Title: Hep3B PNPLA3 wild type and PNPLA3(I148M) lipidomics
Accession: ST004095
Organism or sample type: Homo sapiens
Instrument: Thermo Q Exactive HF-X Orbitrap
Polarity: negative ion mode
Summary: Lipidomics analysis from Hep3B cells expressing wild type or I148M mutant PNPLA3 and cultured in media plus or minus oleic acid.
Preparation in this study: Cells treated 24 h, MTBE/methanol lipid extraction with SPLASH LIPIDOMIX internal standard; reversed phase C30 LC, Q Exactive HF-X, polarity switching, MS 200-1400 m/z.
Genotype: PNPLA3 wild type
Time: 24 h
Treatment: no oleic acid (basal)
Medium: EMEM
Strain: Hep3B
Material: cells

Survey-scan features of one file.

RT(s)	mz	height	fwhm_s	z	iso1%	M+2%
430	789.530	7.2e4	9	1	60	-
430	481.333	5.6e4	8	-	-	-
430	773.642	5.5e4	32	1	58	-
430	588.898	5.4e4	9	-	-	-
430	1045.067	5.3e4	25	-	-	-
430	441.338	4.1e4	7	-	-	-
431	304.914	4.9e4	50	-	-	-
437	593.406	1.2e5	7	1	42	-
437	789.473	6.6e4	6	1	43	-
441	691.504	6.1e4	13	1	50	-
442	857.132	6.6e4	5	1	62	55
447	820.188	1.2e5	6	1	75	60
447	793.169	1.0e5	6	1	50	75
447	773.642	5.5e4	18	-	-	-
447	240.059	4.6e4	4	-	-	-
448	223.028	3.7e5	6	-	-	-
448	239.059	3.0e5	6	-	-	-
448	214.375	6.7e4	8	-	-	-
448	313.078	5.1e4	6	-	-	-
449	232.986	1.6e5	33	-	-	-
449	280.983	4.4e4	9	-	-	-
449	1123.037	4.1e4	22	-	-	-
450	275.076	7.5e4	65	-	-	-
450	1137.451	6.2e4	7	-	-	-
450	727.649	5.2e4	14	-	-	-
450	1199.422	4.0e4	8	-	-	-
450	271.016	2.9e5	13	-	-	-
450	1001.478	2.5e5	5	1	46	-
450	811.582	2.1e5	7	1	45	-
450	1069.465	1.3e5	6	1	50	-
450	299.919	9.9e4	8	-	-	-
450	715.613	9.3e4	34	-	-	-
450	1063.449	7.5e4	6	1	54	-
450	368.962	6.6e4	9	-	-	-
450	473.283	6.5e4	6	-	-	-
450	1131.434	6.1e4	5	-	-	-
450	407.169	5.9e4	7	-	-	-
450	866.455	5.7e4	4	-	-	-
450	326.188	5.0e4	13	-	-	-
450	216.381	5.0e4	6	-	-	-
450	430.069	4.6e4	7	-	-	-
450	840.540	4.1e4	17	-	-	-
450	302.833	4.0e4	10	-	-	-
450	887.620	4.0e4	8	-	-	-
451	839.619	2.4e5	6	1	61	-
451	841.628	1.9e5	6	1	56	-
451	691.456	8.7e4	6	1	43	-
451	995.460	7.5e4	9	1	57	-
451	296.893	5.9e4	14	-	-	-
451	830.594	4.8e4	6	-	-	-
451	758.588	4.3e4	16	-	-	-
451	295.228	4.0e4	21	-	-	-
452	228.905	3.9e5	95	-	-	-
452	212.910	2.4e5	161	-	-	-
452	300.097	2.2e5	202	-	-	-
452	248.972	1.0e5	6	-	-	-
452	816.540	7.8e4	7	1	38	-
452	227.982	5.1e4	8	-	-	-
453	853.488	5.5e4	3	-	-	-
454	429.337	1.1e5	8	1	46	-
454	650.441	9.6e4	11	-	-	-
454	348.954	6.2e4	25	-	-	-
456	562.388	2.9e5	6	1	26	11
456	717.520	1.7e5	11	1	42	-
457	859.476	9.2e4	7	1	54	-
457	927.462	4.6e4	6	1	41	-
458	506.362	5.0e4	9	1	46	-
460	694.467	1.1e5	16	1	45	15
462	858.548	5.7e4	11	-	-	-
463	857.133	1.1e5	11	1	77	57
463	744.141	4.9e4	6	1	68	46
464	743.140	6.0e4	10	-	-	-
465	717.472	2.0e5	14	1	49	16
465	624.425	6.6e4	10	1	35	-
465	536.372	3.5e5	8	1	29	8
477	843.518	2.6e5	7	1	55	19
481	652.435	4.3e4	6	-	-	-
483	779.485	4.2e4	12	1	43	-
485	776.500	2.8e5	6	1	51	29
487	879.503	4.8e4	7	1	44	-
488	705.519	1.1e5	13	1	48	-
491	214.371	4.0e4	13	-	-	-
492	901.546	6.7e4	6	1	52	-
493	767.488	1.0e5	8	1	51	-
494	829.488	1.7e5	6	1	49	-
495	214.376	4.3e4	16	-	-	-
496	866.556	6.4e4	12	-	-	-
497	842.556	2.4e5	17	1	44	21
498	868.570	7.7e4	33	1	53	-
499	935.506	4.6e4	6	1	78	-
501	743.487	2.3e5	26	-	-	-
502	754.504	8.1e4	10	1	42	-
503	778.503	6.2e4	10	1	35	-
503	857.133	5.4e4	6	1	59	50
503	735.530	4.9e4	9	1	37	-
503	731.488	1.6e5	13	1	49	13
504	896.545	9.4e4	10	1	58	-
504	721.486	6.9e4	16	1	26	-
504	690.451	6.9e4	6	-	-	-
505	381.337	3.6e5	7	1	32	-
505	691.456	1.1e5	7	1	35	-
505	763.561	9.6e4	15	1	38	-
506	791.487	6.6e4	6	1	55	-
506	1137.692	4.7e4	6	1	71	-
507	770.506	1.8e5	20	-	-	-
507	1269.733	7.7e4	7	1	81	30
507	708.484	6.7e4	9	1	42	-
507	1082.648	5.8e4	5	1	43	-
508	780.518	8.8e4	15	1	61	-
510	731.534	8.2e4	19	1	38	-
511	797.166	1.3e5	14	-	-	-
511	804.519	4.8e4	11	-	-	-
512	520.377	2.6e5	9	1	30	-
512	771.508	6.3e4	15	-	-	-
513	864.501	8.4e4	12	1	63	-
513	991.198	5.1e4	5	-	-	-
514	239.059	3.1e5	6	-	-	-
514	894.207	1.5e5	6	1	83	72
514	1040.637	1.3e5	6	1	52	18
514	867.188	1.1e5	6	1	69	83
514	313.079	9.8e4	6	1	28	-
514	920.596	9.0e4	5	1	50	-
514	355.322	6.8e4	6	-	-	-
514	780.482	5.9e4	8	-	-	-
514	224.027	5.4e4	6	-	-	-
515	678.451	9.6e4	8	1	38	-
515	492.382	5.4e4	10	-	-	-
515	734.500	5.4e4	7	-	-	-
517	761.546	2.7e5	10	1	48	-
517	717.472	2.6e5	6	1	41	-
517	798.166	9.1e4	13	1	64	45
517	719.576	6.7e4	20	-	-	-
517	729.178	5.0e4	12	-	-	-
517	730.179	4.3e4	5	-	-	-
519	329.033	1.6e5	107	-	-	-
519	359.071	4.4e4	19	-	-	-
520	550.388	6.1e4	7	-	-	-
522	1370.778	1.1e5	6	1	70	-
522	522.393	1.0e5	14	-	-	-
522	804.576	4.4e4	7	-	-	-
523	212.964	5.1e4	10	-	-	-
524	869.534	3.8e5	7	1	52	19
524	693.472	2.2e5	7	1	47	-
524	901.544	9.3e4	6	-	-	-
524	872.544	1.5e5	12	1	61	-
524	890.517	1.1e5	22	1	68	-
524	825.538	1.0e5	14	-	-	-
524	691.555	6.7e4	23	-	-	-
524	218.877	6.0e4	12	-	-	-
524	368.961	4.6e4	13	-	-	-
524	738.583	4.2e4	6	-	-	-
524	530.309	4.0e4	10	-	-	-
525	594.435	6.8e4	5	-	-	-
525	844.565	4.5e4	10	-	-	-
526	929.478	1.2e5	5	1	44	-
526	666.450	1.1e5	8	1	55	-
526	823.488	5.5e4	12	-	-	-
526	958.504	5.3e4	10	-	-	-
526	204.940	4.6e4	15	-	-	-
527	861.491	2.4e5	7	1	47	-
527	610.445	1.7e5	18	1	35	-
527	757.502	1.0e5	22	-	-	-
527	997.464	6.8e4	4	-	-	-
527	683.173	5.8e4	5	-	-	-
528	1066.654	2.5e5	6	1	66	-
528	815.561	2.5e5	14	-	-	-
528	593.122	2.0e5	6	1	53	30
528	842.556	1.8e5	13	1	46	-
528	831.511	1.1e5	11	1	70	-
528	216.879	8.0e4	106	-	-	-
528	870.451	7.5e4	5	-	-	-
528	793.591	6.4e4	5	-	-	-
528	769.613	5.5e4	6	-	-	-
529	249.964	2.4e5	46	-	-	-
529	802.464	1.7e5	7	1	64	-
529	718.575	1.4e5	25	-	-	-
529	736.585	1.1e5	23	-	-	-
529	807.518	5.6e4	17	-	-	-
530	784.491	7.1e4	5	-	-	-
530	229.144	4.2e4	15	-	-	-
531	816.564	1.3e5	16	-	-	-
531	244.985	1.3e5	148	-	-	-
531	294.950	1.3e5	16	-	-	-
531	224.880	9.4e4	20	-	-	-
531	315.254	4.4e4	16	-	-	-
532	474.286	8.7e4	22	-	-	-
532	313.239	6.5e4	16	-	-	-
532	239.092	6.4e4	19	-	-	-
532	430.069	6.3e4	27	-	-	-
532	312.172	6.2e4	20	-	-	-
532	227.092	5.9e4	20	-	-	-
533	1023.480	1.7e5	15	1	65	-
533	889.512	1.6e5	10	-	-	-
533	220.877	1.0e5	86	-	-	-
533	204.885	6.7e4	13	-	-	-
533	204.970	5.2e4	18	-	-	-
534	839.619	2.0e5	17	1	62	-
534	819.590	1.8e5	10	-	-	-
534	826.397	9.5e4	12	-	-	-
534	236.930	8.8e4	36	-	-	-
534	812.726	8.7e4	12	-	-	-
534	297.162	7.1e4	13	-	-	-
534	221.878	5.4e4	97	-	-	-
534	812.585	1.7e5	18	-	-	-
534	703.590	1.2e5	11	-	-	-
534	1085.451	9.8e4	14	-	-	-
534	233.930	7.8e4	30	-	-	-
534	595.325	7.3e4	19	-	-	-
534	1018.466	7.0e4	12	-	-	-
534	280.983	6.5e4	34	-	-	-
534	1001.486	6.4e4	7	-	-	-
534	764.608	6.3e4	7	-	-	-
534	743.633	6.0e4	14	-	-	-
534	827.415	5.2e4	5	-	-	-
535	473.282	2.3e5	15	-	-	-
535	819.446	1.9e5	9	-	-	-
535	1640.041	1.6e5	9	1	89	49
535	407.168	1.5e5	31	-	-	-
535	898.561	1.2e5	13	1	58	-
535	766.524	1.1e5	7	-	-	-
535	904.601	1.0e5	12	1	66	-
535	737.580	8.6e4	20	-	-	-
535	904.492	7.2e4	7	-	-	-
535	234.929	6.6e4	9	-	-	-
535	773.642	6.2e4	7	-	-	-
535	302.829	6.2e4	18	-	-	-
535	215.128	5.8e4	8	-	-	-
535	756.518	5.5e4	10	-	-	-
535	787.476	4.6e4	5	-	-	-
535	205.131	4.6e4	6	-	-	-
535	826.532	4.4e4	9	-	-	-
536	743.487	3.5e5	7	1	61	-
536	749.602	3.2e5	18	1	54	-
536	681.615	2.0e5	13	1	52	-
536	933.499	9.2e4	6	-	-	-
536	1494.053	8.8e4	8	1	76	-
536	219.878	8.8e4	122	-	-	-
536	236.105	7.5e4	17	-	-	-
536	761.606	6.5e4	12	-	-	-
536	285.207	6.2e4	9	-	-	-
536	205.135	5.2e4	5	-	-	-
536	211.097	4.8e4	14	-	-	-
537	743.595	1.9e5	8	1	38	-
537	949.474	1.9e5	14	1	57	-
537	829.592	1.7e5	15	1	73	-
537	481.332	1.1e5	16	1	45	-
537	552.463	1.1e5	8	-	-	-
537	204.879	8.4e4	13	-	-	-
537	221.154	8.2e4	20	-	-	-
537	310.931	6.2e4	12	-	-	-
537	257.176	4.4e4	7	-	-	-
538	659.513	3.9e5	10	1	38	-
538	787.522	2.7e5	11	-	-	-
538	895.549	2.3e5	5	1	61	-
538	214.374	1.6e5	14	-	-	-
538	841.628	1.5e5	16	1	67	-
538	797.600	1.4e5	14	-	-	-
538	1017.462	1.2e5	14	-	-	-
538	1091.469	1.1e5	12	-	-	-
538	760.514	9.7e4	13	-	-	-
538	820.949	8.5e4	7	-	-	-
538	715.612	8.0e4	21	-	-	-
538	903.479	7.1e4	6	-	-	-
538	294.179	6.4e4	14	-	-	-
538	882.478	5.5e4	4	-	-	-
538	728.604	5.2e4	6	-	-	-
538	250.964	4.6e4	25	-	-	-
539	811.583	2.9e5	20	-	-	-
539	795.588	2.7e5	31	1	50	-
539	858.529	7.9e4	10	-	-	-
539	791.613	6.2e4	19	-	-	-
539	738.582	5.1e4	3	-	-	-
540	620.451	2.6e5	8	1	40	-
540	843.504	1.1e5	5	1	63	-
541	222.878	1.2e5	19	-	-	-
541	788.526	9.4e4	10	-	-	-
541	218.877	5.2e4	6	-	-	-
541	956.560	4.6e4	5	-	-	-
541	446.905	4.0e4	11	-	-	-
542	275.076	5.0e4	20	-	-	-
542	1067.657	4.4e4	5	-	-	-
543	224.880	5.6e4	23	-	-	-
544	1354.784	2.2e5	6	1	80	35
544	378.918	6.1e4	10	-	-	-
544	514.893	4.2e4	5	-	-	-
545	813.491	1.7e5	13	1	40	-
545	857.531	1.2e5	7	-	-	-
545	718.575	8.6e4	12	-	-	-
545	843.558	4.5e4	7	-	-	-
545	348.954	4.4e4	8	-	-	-
545	210.969	4.6e4	15	-	-	-
545	229.905	4.2e4	7	-	-	-
545	834.509	4.1e4	5	1	78	-
546	221.878	5.8e4	25	-	-	-
547	808.521	6.9e4	13	-	-	-
547	891.520	4.7e4	16	-	-	-
548	869.519	3.9e5	6	1	54	14
548	806.498	3.1e5	10	1	48	-
549	701.584	3.3e5	39	1	45	15
550	858.473	1.3e5	13	1	54	-
550	730.467	8.5e4	16	-	-	-
550	783.519	6.7e4	18	-	-	-
550	988.431	5.6e4	13	-	-	-
550	304.914	4.2e4	21	-	-	-
551	662.477	3.9e5	13	1	38	-
551	704.467	2.9e5	8	1	57	13
551	767.488	1.9e5	5	1	48	-
551	629.443	4.8e4	30	-	-	-
551	920.444	4.7e4	12	-	-	-
551	230.986	4.2e4	14	-	-	-
551	735.516	4.0e4	12	-	-	-
552	790.485	3.3e5	14	1	46	17
552	749.597	2.0e5	27	-	-	-
552	1219.693	7.3e4	5	1	55	-
552	875.508	6.6e4	10	1	66	-
552	852.456	6.5e4	13	-	-	-
552	269.212	4.2e4	12	-	-	-
553	784.520	6.7e4	10	-	-	-
553	943.496	4.9e4	10	-	-	-
554	926.461	8.6e4	12	-	-	-
554	722.573	7.7e4	11	-	-	-
554	1423.046	6.2e4	5	1	92	-
554	718.467	5.8e4	16	-	-	-
554	664.483	4.4e4	7	-	-	-
555	781.522	4.3e4	11	-	-	-
555	229.144	4.2e4	15	-	-	-
555	769.505	2.1e5	10	-	-	-
555	802.464	1.5e5	7	1	56	-
555	248.973	1.4e5	114	-	-	-
555	794.556	1.1e5	10	-	-	-
555	792.540	8.6e4	13	1	60	-
555	486.997	4.6e4	43	-	-	-
555	329.233	4.5e4	13	-	-	-
556	716.532	1.3e5	10	1	36	-
556	844.570	7.3e4	10	1	64	-
556	745.177	4.0e4	5	-	-	-
557	750.605	9.2e4	25	-	-	-
557	868.570	5.7e4	24	-	-	-
557	859.533	5.0e4	12	-	-	-
557	889.522	4.2e4	10	-	-	-
558	898.561	3.4e5	12	1	60	-
558	851.554	8.5e4	14	-	-	-
558	916.533	7.3e4	15	-	-	-
558	703.591	4.9e4	5	-	-	-
558	378.918	4.3e4	9	-	-	-
559	657.499	9.9e4	6	-	-	-
559	788.524	4.8e4	3	-	-	-
559	775.618	4.7e4	20	-	-	-
560	634.445	1.5e5	9	1	48	-
560	818.507	7.0e4	21	-	-	-
560	731.486	5.6e4	9	-	-	-
560	744.485	4.9e4	18	-	-	-
561	559.400	6.6e4	8	-	-	-
561	409.311	6.0e4	17	-	-	-
562	1054.653	1.9e5	8	1	68	-
562	952.476	9.5e4	17	1	65	-
563	756.482	1.4e5	9	-	-	-
564	689.496	2.2e5	17	-	-	-
564	885.492	9.2e4	15	-	-	-
564	1452.028	6.4e4	13	-	-	-
564	678.471	6.0e4	10	-	-	-
564	917.537	5.5e4	8	-	-	-
564	1020.463	5.4e4	7	-	-	-
564	748.138	5.2e4	9	-	-	-
564	738.483	4.8e4	4	-	-	-
564	383.353	4.7e4	8	-	-	-
564	831.503	1.3e5	7	1	60	-
564	481.462	6.9e4	41	-	-	-
564	840.508	5.4e4	10	-	-	-
564	1586.035	4.8e4	6	-	-	-
564	1088.452	4.6e4	6	-	-	-
564	682.620	4.5e4	4	-	-	-
565	949.507	3.2e5	6	1	45	25
565	940.567	2.6e5	6	1	56	-
565	1017.493	1.2e5	7	1	47	-
565	730.467	8.6e4	8	-	-	-
565	207.088	7.2e4	70	-	-	-
565	264.934	6.2e4	24	-	-	-
566	748.435	1.1e5	14	-	-	-
566	896.468	1.1e5	7	-	-	-
566	890.449	6.6e4	6	-	-	-
566	1086.678	5.8e4	5	-	-	-
566	690.500	5.8e4	13	-	-	-
566	1288.745	5.3e4	5	-	-	-
566	805.528	4.5e4	12	-	-	-
566	285.207	4.5e4	23	-	-	-
567	828.480	2.6e5	7	-	-	-
567	694.503	5.2e4	10	-	-	-
567	297.243	4.9e4	41	-	-	-
567	1085.482	4.9e4	8	-	-	-
567	212.999	4.8e4	18	-	-	-
567	1465.009	4.2e4	7	-	-	-
568	884.488	1.5e5	19	-	-	-
568	918.548	6.4e4	11	-	-	-
568	842.633	5.9e4	9	-	-	-
568	946.459	5.8e4	16	-	-	-
568	925.580	5.7e4	9	-	-	-
568	748.616	4.9e4	7	-	-	-
568	1014.446	4.8e4	16	-	-	-
569	754.504	1.6e5	6	1	28	-
